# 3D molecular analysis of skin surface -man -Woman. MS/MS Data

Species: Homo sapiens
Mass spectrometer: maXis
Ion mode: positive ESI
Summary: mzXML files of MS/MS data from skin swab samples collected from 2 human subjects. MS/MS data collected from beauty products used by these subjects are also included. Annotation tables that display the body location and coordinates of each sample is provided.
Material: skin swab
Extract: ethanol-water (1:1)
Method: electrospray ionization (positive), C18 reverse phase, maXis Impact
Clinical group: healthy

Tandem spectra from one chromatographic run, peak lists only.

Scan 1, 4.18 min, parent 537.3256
+++ [>30%]: 120.9032 151.0688 154.1372 157.0693 161.1009 183.1385 228.1016 243.0564 268.1064 332.1490 364.1413 511.1462 513.2814 513.6196 518.6025 535.2932 535.3250 535.4347

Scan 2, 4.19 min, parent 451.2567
+++ [>30%]: 449.2479 451.2632 | ++ [5-30%]: 97.8706 137.0594 163.0417 194.1207 221.1484 223.0705 239.1254 333.0746 334.1652 383.1296 385.0995 388.1482 421.2296 432.2510 448.2155 449.2081

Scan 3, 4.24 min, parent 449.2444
+++ [>30%]: 449.2483 | ++ [5-30%]: 151.1078 239.1683 241.1238 241.1454 245.1427 264.9187 295.1056 316.7732 318.8170 320.1475 327.2267 335.1258 335.1845 393.2289 411.2061 429.2160 429.2614

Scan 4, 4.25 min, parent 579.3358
+++ [>30%]: 123.0662 231.1960 260.1042 263.1819 297.1057 337.1115 351.2191 369.1526 398.0605 412.1126 500.1629 530.2106 536.2221 562.9420 563.3434 566.1956 572.2834 577.1806

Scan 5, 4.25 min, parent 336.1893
+++ [>30%]: 181.0542 238.1014 247.0755 249.1320 267.0904 269.0652 319.1938 321.1810 334.2123 336.1850 | ++ [5-30%]: 134.1092 181.1506 234.1013 250.1446 255.0667 303.1050 321.2131 334.1706

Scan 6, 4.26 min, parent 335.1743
+++ [>30%]: 92.0755 161.0880 183.1301 205.1231 221.0830 223.0940 258.0569 259.1067 259.1643 265.3139 271.1389 301.2089 318.8629 321.0937 331.2749 333.0415 333.1684 333.2009

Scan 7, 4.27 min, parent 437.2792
+++ [>30%]: 97.0609 435.2335 435.2762 437.2826 | ++ [5-30%]: 109.1015 114.0396 209.0757 245.1301 250.0343 262.2269 268.1223 277.8492 314.1394 323.1206 380.1896 381.2342 382.1208 417.2150

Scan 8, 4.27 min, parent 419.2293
+++ [>30%]: 117.0712 125.0546 191.0700 233.0821 239.1281 245.1488 255.3050 259.1387 261.0229 263.1204 272.7044 281.1067 351.2087 371.9837 375.7204 399.2040 401.1517 417.1574

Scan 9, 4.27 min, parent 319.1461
+++ [>30%]: 135.0627 147.1219 150.0672 161.1284 172.2222 207.0718 209.1218 220.2109 225.1440 233.1246 245.0802 246.0815 285.1859 290.0973 301.1709 309.1292 317.1699 317.2054

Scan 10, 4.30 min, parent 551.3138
+++ [>30%]: 551.3153 | ++ [5-30%]: 110.0266 133.0993 135.0466 148.0577 190.8375 207.0290 219.0666 229.0885 251.0584 281.1636 386.6868 401.1680 502.4223 519.2868 532.3256 533.3069 549.3018

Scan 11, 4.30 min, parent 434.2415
+++ [>30%]: 121.0651 129.0750 132.1160 143.0823 158.1086 175.1207 188.8821 221.0655 225.0994 251.0963 304.1247 306.1099 317.1383 371.1438 378.2297 399.2119 419.2737 432.2819

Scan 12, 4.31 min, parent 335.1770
+++ [>30%]: 80.0569 82.1143 125.0925 167.0740 168.0763 217.1618 223.1358 225.1131 240.3024 258.8890 271.7949 293.1939 303.1258 316.1855 330.6740 333.1216 333.1597 333.1954

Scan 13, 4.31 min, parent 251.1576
+++ [>30%]: 113.0915 148.1304 171.1167 176.1018 180.0566 192.9328 211.0663 222.1024 233.1500 234.1530 249.1445

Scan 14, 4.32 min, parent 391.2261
+++ [>30%]: 203.1342 217.1404 355.2127 358.1234 373.2230 389.1953 389.2432 | ++ [5-30%]: 162.1001 190.0546 191.1152 207.0948 219.0312 219.1490 241.0836 262.1127 328.6648 359.1411 359.6769

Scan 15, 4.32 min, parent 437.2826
+++ [>30%]: 101.0643 290.2365 311.2009 435.2314 435.2734 437.2885 | ++ [5-30%]: 191.1097 209.8738 213.0430 227.1045 235.1225 251.0773 281.1302 289.0780 299.2158 387.2426 402.2489 435.3529

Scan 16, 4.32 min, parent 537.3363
+++ [>30%]: 95.0751 124.0817 226.1008 238.0584 263.1981 277.1200 303.1639 315.1635 316.1217 338.1352 399.1692 410.1472 496.1870 515.1449 519.2775 535.2850 535.3226 537.3373

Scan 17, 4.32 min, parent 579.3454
+++ [>30%]: 337.1003 530.4489 560.3052 577.3383 579.3459 | ++ [5-30%]: 115.0515 135.0859 194.1261 203.0703 285.2230 286.2289 291.1595 395.1512 456.1393 477.2930 568.9457 577.0546 577.2784

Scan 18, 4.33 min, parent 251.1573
+++ [>30%]: 112.9899 134.0676 168.0787 191.1040 192.0627 201.0924 203.0758 209.1246 232.1652 233.1501 249.1569 | ++ [5-30%]: 123.1124 144.0933 190.1148 195.1395 201.8297 202.2031 241.0401

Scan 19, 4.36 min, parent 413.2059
+++ [>30%]: 375.2541 413.2118 | ++ [5-30%]: 115.0545 140.1171 188.1088 233.0731 233.9308 258.1147 305.2190 320.8566 321.2061 338.0987 343.2564 352.2120 371.1937 377.1959 377.2732 411.2376

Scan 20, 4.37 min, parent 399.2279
+++ [>30%]: 95.0480 99.0437 179.0751 212.0709 214.1163 244.1310 251.1719 297.1297 299.1126 313.1175 313.1703 325.1670 345.1951 351.1408 361.2300 362.2408 362.2748 380.2442

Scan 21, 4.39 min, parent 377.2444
+++ [>30%]: 102.9803 108.0150 125.0971 143.1137 188.1444 193.1625 223.0914 267.2012 315.1602 336.0161 359.2078 359.2417 360.2476 361.1925 361.2290 375.1618 375.2017 375.3700

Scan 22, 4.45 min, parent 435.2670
+++ [>30%]: 435.2705 | ++ [5-30%]: 119.0869 151.0392 153.0935 162.0671 165.0887 169.0711 175.0152 181.1049 230.1288 235.1163 281.1367 297.1261 301.1398 303.9023 360.1411 405.2602 433.2538

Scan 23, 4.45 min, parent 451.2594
+++ [>30%]: 139.0541 227.1284 261.1000 277.1066 309.1711 335.1781 339.2119 375.2114 386.1270 391.2102 392.0946 393.2436 413.2566 431.2688 432.2146 433.2704 449.2456 449.3138

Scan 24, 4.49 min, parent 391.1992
+++ [>30%]: 155.1046 158.1109 163.0695 165.1310 227.1644 245.0709 259.1291 265.0513 271.1020 284.1381 285.1052 301.1985 321.2165 325.1021 371.2070 372.2358 373.1902 389.2233

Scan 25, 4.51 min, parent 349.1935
+++ [>30%]: 349.1966 | ++ [5-30%]: 111.1150 121.0652 130.9998 140.0017 141.0777 193.1874 197.1216 223.1330 227.0387 237.1137 251.1216 265.1490 268.1194 269.1666 292.1965 331.2102 347.1831

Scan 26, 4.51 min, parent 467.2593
+++ [>30%]: 209.1192 261.1154 371.2207 407.2585 409.1284 421.2481 449.5240 451.3742 465.2475 467.2603 | ++ [5-30%]: 221.1396 263.0788 264.0094 265.1392 323.1676 328.1349 381.1338 464.2305

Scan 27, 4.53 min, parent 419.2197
+++ [>30%]: 227.1280 383.2097 401.2175 | ++ [5-30%]: 154.0975 167.0766 191.0691 209.1535 211.0807 231.0719 231.1207 245.0803 245.1421 261.1130 309.2098 341.0768 402.2331 411.6601 417.1483

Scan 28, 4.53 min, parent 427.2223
+++ [>30%]: 128.0617 151.1150 192.0822 227.1315 242.9196 261.1162 268.0735 305.1841 306.1201 306.1585 309.0908 309.2203 336.9906 391.3663 394.1626 395.1827 407.2541 413.2112

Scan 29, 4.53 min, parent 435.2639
+++ [>30%]: 99.0436 147.1050 159.1237 162.0950 163.1178 193.1235 223.1239 228.1465 231.1264 249.7638 261.1107 274.1229 277.1365 418.2321 429.1994 433.1836 433.2151 433.2570

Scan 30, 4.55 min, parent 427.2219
+++ [>30%]: 127.0792 133.1014 155.0724 160.0564 202.0758 209.0239 271.1027 279.0714 306.1792 310.1833 317.2017 333.7901 358.1344 387.2541 395.2814 411.2440 425.2521 425.3648

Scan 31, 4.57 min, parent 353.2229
+++ [>30%]: 112.9920 125.0924 128.9799 139.0775 143.0892 185.1232 189.0844 291.1864 314.3016 315.0466 319.1437 334.2484 335.0567 335.2202 337.1840 343.1639 351.0733 351.2125

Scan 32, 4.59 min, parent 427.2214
+++ [>30%]: 261.1000 425.2485 | ++ [5-30%]: 127.1151 132.0312 135.0835 153.0910 173.0984 178.0802 290.2295 325.1559 326.0988 407.2221 409.2647 409.2929 418.7205 424.2122 424.7452 425.2879

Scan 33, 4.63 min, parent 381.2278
+++ [>30%]: 149.9186 162.0672 202.0930 215.0143 219.0990 223.0793 248.1121 255.1240 267.1555 313.2020 321.1632 325.2065 338.9446 339.1022 357.0922 358.1611 361.2868 372.1913

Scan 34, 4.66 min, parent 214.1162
+++ [>30%]: 111.0812 125.9856 150.1354 187.0073 214.1189 | ++ [5-30%]: 89.0864 106.0709 131.8917 195.1450 197.0849 | + [<5%]: 137.1105

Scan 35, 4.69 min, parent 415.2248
+++ [>30%]: 415.2292 | ++ [5-30%]: 165.0707 174.0659 174.1500 179.1096 189.1200 195.0561 203.1581 212.0765 217.1484 219.1076 222.0666 227.1265 241.1699 295.0745 323.1885 396.2832 399.0933

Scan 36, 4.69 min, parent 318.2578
+++ [>30%]: 79.0113 120.0990 133.0922 191.2444 199.1687 200.1694 215.0812 239.9660 242.1260 255.2287 257.0985 261.1482 264.1092 276.0903 303.1983 308.1535 | ++ [5-30%]: 216.1304 261.1096

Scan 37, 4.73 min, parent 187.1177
+++ [>30%]: 187.1190 | ++ [5-30%]: 76.9951 128.0526 133.1083 144.9811 146.9553 148.0310 163.0771 163.1178 164.0622 171.1087 175.0916 179.0670

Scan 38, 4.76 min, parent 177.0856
+++ [>30%]: 117.0863 118.8633 120.0706 122.0173 156.0679 158.1184 175.1100 175.1522 | ++ [5-30%]: 151.0710

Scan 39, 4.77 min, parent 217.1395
+++ [>30%]: 125.0957 177.0860 199.1324 | ++ [5-30%]: 153.0910 154.0850 162.9373 178.0855 179.0910 186.0668 191.0793 194.9422 195.1006 199.8497 | + [<5%]: 107.0490

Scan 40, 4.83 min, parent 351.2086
+++ [>30%]: 220.0841 251.1215 277.9922 349.1479 349.2062 | ++ [5-30%]: 109.1058 109.9264 150.0990 151.1127 166.1236 231.0599 251.1625 275.1918 299.1023 310.3554 316.7910 317.2411 330.1821

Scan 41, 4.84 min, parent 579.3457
+++ [>30%]: 109.1079 133.1016 177.0461 219.9512 220.0516 234.0618 235.0158 243.1400 245.1332 267.1458 268.0248 335.1081 337.1136 365.1445 383.1110 422.2619 431.2349 577.3383

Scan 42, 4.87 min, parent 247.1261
+++ [>30%]: 247.1288 | ++ [5-30%]: 93.8640 135.0545 135.0834 135.1158 140.9572 167.0121 175.0695 189.0979 195.0810 198.0808 226.1065 226.1304 227.0592 229.2508 238.1041 245.1115 245.2140

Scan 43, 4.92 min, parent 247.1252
+++ [>30%]: 247.1285 | ++ [5-30%]: 123.0352 133.9732 135.0498 146.9554 149.0352 150.0867 151.8082 180.9282 210.1593 245.1301 | + [<5%]: 217.1177

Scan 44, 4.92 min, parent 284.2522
+++ [>30%]: 164.1081 240.2344 263.1463 265.1032 266.2462 282.2458 284.2483 | ++ [5-30%]: 155.1071 189.1228 189.1419 218.9133 236.2377 243.2423 247.1348 263.0785 265.1810 | + [<5%]: 112.9984

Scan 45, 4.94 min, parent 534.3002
+++ [>30%]: 139.0377 239.1005 251.1182 262.1109 275.1916 315.1916 338.1461 344.7809 399.0577 405.1921 407.6879 430.2845 453.4184 497.2691 513.3168 528.8089 531.2099 534.3068

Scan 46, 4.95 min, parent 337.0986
+++ [>30%]: 91.0546 93.0635 114.0841 125.0901 136.0544 139.0047 199.1103 235.1039 236.9662 271.1354 285.1218 287.0710 303.7322 304.1139 317.1555 319.1614 335.1819 335.2180

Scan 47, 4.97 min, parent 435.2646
+++ [>30%]: 433.2559 435.2703 | ++ [5-30%]: 135.0789 254.0726 279.9167 292.9689 297.1673 325.1632 329.1736 369.1983 375.2268 397.0761 397.2824 417.2679 418.2564 419.0995 419.2380 433.7139

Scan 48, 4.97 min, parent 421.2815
+++ [>30%]: 189.0899 229.0914 235.0980 240.2396 241.2380 248.1245 337.0965 349.7992 355.1201 363.1465 382.3427 399.2331 403.2314 406.1582 418.2239 418.3704 418.9894 419.2731

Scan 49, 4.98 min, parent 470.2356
+++ [>30%]: 102.0994 123.1169 189.0899 209.1286 277.1464 280.1498 298.1184 313.0363 330.1710 368.1015 397.2348 408.2266 410.9254 441.1609 451.3113 453.2997 456.3474 467.3045

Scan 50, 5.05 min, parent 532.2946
+++ [>30%]: 207.1036 275.1953 293.2249 304.1145 333.1985 342.1145 353.1169 377.1614 387.2078 390.2018 391.2208 399.1338 447.2473 473.2495 499.2246 503.2930 513.2319 529.9316

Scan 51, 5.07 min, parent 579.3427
+++ [>30%]: 337.1041 577.3365 579.3431 | ++ [5-30%]: 123.1126 167.0715 187.0811 259.1326 295.1604 353.2177 375.1848 380.2560 381.1232 461.2548 467.1209 504.3515 532.5048 533.1526 577.2972

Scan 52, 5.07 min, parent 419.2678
+++ [>30%]: 75.9995 107.0841 143.1371 227.1156 227.1416 238.1507 260.2231 261.1325 295.1707 310.2643 363.1126 383.1568 385.2518 399.2334 417.2101 417.2173 417.2819 419.2720

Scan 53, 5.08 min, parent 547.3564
+++ [>30%]: 207.0348 245.2270 251.1689 279.1569 280.1034 292.0739 320.1654 347.1727 356.1189 357.1149 399.2370 431.2060 449.1104 504.1594 532.3257 545.2101 545.2798 547.3603

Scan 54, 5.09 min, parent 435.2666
+++ [>30%]: 433.2412 435.2714 | ++ [5-30%]: 117.0672 138.1616 165.0967 171.0831 176.0889 218.1135 278.0191 284.8807 292.1151 392.9236 399.2413 414.2575 416.2286 425.2304 433.2002 433.2711

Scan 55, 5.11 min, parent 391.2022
+++ [>30%]: 135.0836 166.9146 167.1075 195.1202 209.2486 212.0854 254.0918 261.1516 261.2063 297.1091 324.2308 331.1773 352.7052 358.2477 371.1974 373.2133 389.2508 389.3526

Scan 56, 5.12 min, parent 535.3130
+++ [>30%]: 185.0975 188.1033 215.0084 251.1244 289.1355 299.1160 307.1588 347.1911 366.6520 395.2025 425.3158 451.1794 478.2718 502.3686 515.3527 518.3193 532.3346 533.2977

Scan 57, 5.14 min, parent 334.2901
+++ [>30%]: 334.2931 | ++ [5-30%]: 112.0735 143.0512 169.1021 191.9387 221.0800 222.9603 225.1171 263.2528 280.2611 299.2018 299.3499 301.2020 315.1632 315.1950 316.2899 317.2817 331.2206

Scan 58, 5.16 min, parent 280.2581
+++ [>30%]: 90.9768 117.0691 121.1023 123.0705 125.0925 133.0877 143.0060 161.1208 165.8029 181.1799 230.8087 234.2169 250.2610 262.2591 263.2302 278.1379 278.1819 278.2446

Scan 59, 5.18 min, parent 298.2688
+++ [>30%]: 214.2238 278.2493 280.2608 298.2660 | ++ [5-30%]: 109.1020 125.1013 163.1482 167.1021 201.1629 213.0950 215.1745 237.0335 255.1077 256.1324 268.2656 279.2434 281.2678 291.7640

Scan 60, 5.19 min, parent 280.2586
+++ [>30%]: 280.2619 | ++ [5-30%]: 102.1074 107.0922 109.1015 149.0764 166.9941 174.9335 212.0764 231.0535 235.1283 248.2341 249.2385 249.7856 250.2525 262.2453 263.2397 278.1806 278.2408

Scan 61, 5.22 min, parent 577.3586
+++ [>30%]: 194.1649 225.1441 259.1708 260.1265 261.1097 265.1032 274.1690 290.1990 337.1038 367.1665 370.2737 447.1845 451.1158 475.2730 507.1978 548.2579 565.7834 575.3149

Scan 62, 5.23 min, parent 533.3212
+++ [>30%]: 107.0820 149.0669 158.9660 179.1097 217.1471 245.1300 248.9279 359.2354 372.1951 373.2480 404.2033 419.2504 465.1140 499.3018 513.2634 515.3373 526.0255 531.2920

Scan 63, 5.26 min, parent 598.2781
+++ [>30%]: 111.0793 137.0944 183.0604 217.8723 223.1330 239.0362 267.1556 271.1360 277.1765 359.1037 365.1409 421.2051 457.2966 529.9269 559.2039 581.2791 595.3245 598.2825

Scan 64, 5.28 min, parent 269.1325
+++ [>30%]: 107.0840 167.9138 171.1115 209.1190 213.0750 229.2150 232.0836 247.1380 249.1792 254.2486 267.1640 | ++ [5-30%]: 169.1204 216.9477

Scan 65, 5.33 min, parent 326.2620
+++ [>30%]: 119.0804 120.0597 141.0538 227.0594 230.0533 230.1167 233.0273 247.2067 257.1496 265.2101 267.2723 274.1755 285.2740 307.0993 316.1321 324.1876 324.2198 324.6895

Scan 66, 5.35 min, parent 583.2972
+++ [>30%]: 88.1235 199.1020 205.0405 281.1001 289.1557 319.2079 336.2237 352.1820 355.2177 365.1328 390.8030 391.2754 493.2694 496.3109 500.3051 533.1660 551.2867 581.3199

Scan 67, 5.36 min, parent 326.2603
+++ [>30%]: 98.1365 136.8893 137.0989 149.0984 174.9995 177.1254 178.1334 179.1070 193.1152 199.1132 220.8819 225.0784 243.8884 285.2836 289.2245 291.2273 293.2041 316.1393

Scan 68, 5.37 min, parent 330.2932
+++ [>30%]: 107.9715 251.2034 294.2810 | ++ [5-30%]: 107.0737 193.1954 249.2545 265.2070 265.2751 268.0605 269.1467 271.2078 272.1296 274.2482 277.2591 279.1946 284.1450 310.2326 314.2766

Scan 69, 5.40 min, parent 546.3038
+++ [>30%]: 133.0993 155.1444 181.0997 232.0988 273.1617 277.1731 335.1919 347.1819 359.2415 371.2381 387.2441 417.2682 437.0698 455.2599 495.4381 527.2749 528.3242 529.3234

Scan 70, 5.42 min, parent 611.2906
+++ [>30%]: 186.8907 209.0387 211.1099 231.0570 261.1133 273.1915 337.1116 342.1808 391.8036 393.1087 406.9494 409.2291 430.1282 445.2596 455.2433 468.3092 604.8595 608.2663

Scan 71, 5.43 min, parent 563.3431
+++ [>30%]: 147.1149 190.0877 234.1259 239.0516 276.1007 279.1717 289.1493 335.1848 337.2358 385.2012 475.2997 526.2999 548.3566 560.3294 561.2656 561.3385 561.4072 563.3478

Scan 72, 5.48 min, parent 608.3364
+++ [>30%]: 197.0740 205.0862 211.0923 228.1315 249.0315 292.1894 311.9387 348.2265 362.9229 401.2364 423.1838 424.2247 438.2897 533.3224 566.2808 573.9701 606.3577 606.5782

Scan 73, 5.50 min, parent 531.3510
+++ [>30%]: 90.0697 187.1489 191.0985 235.1131 239.1465 335.0530 376.1795 396.2237 403.2391 429.1950 438.1559 455.2296 477.3447 479.3253 520.2935 523.7905 529.2745 529.3455

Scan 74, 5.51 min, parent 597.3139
+++ [>30%]: 597.3196 | ++ [5-30%]: 97.0972 157.0840 185.0827 195.1145 205.1146 214.1104 285.1523 310.1834 329.1484 329.1736 488.5157 525.4092 548.1787 582.3688 583.3110 595.1617 595.3489
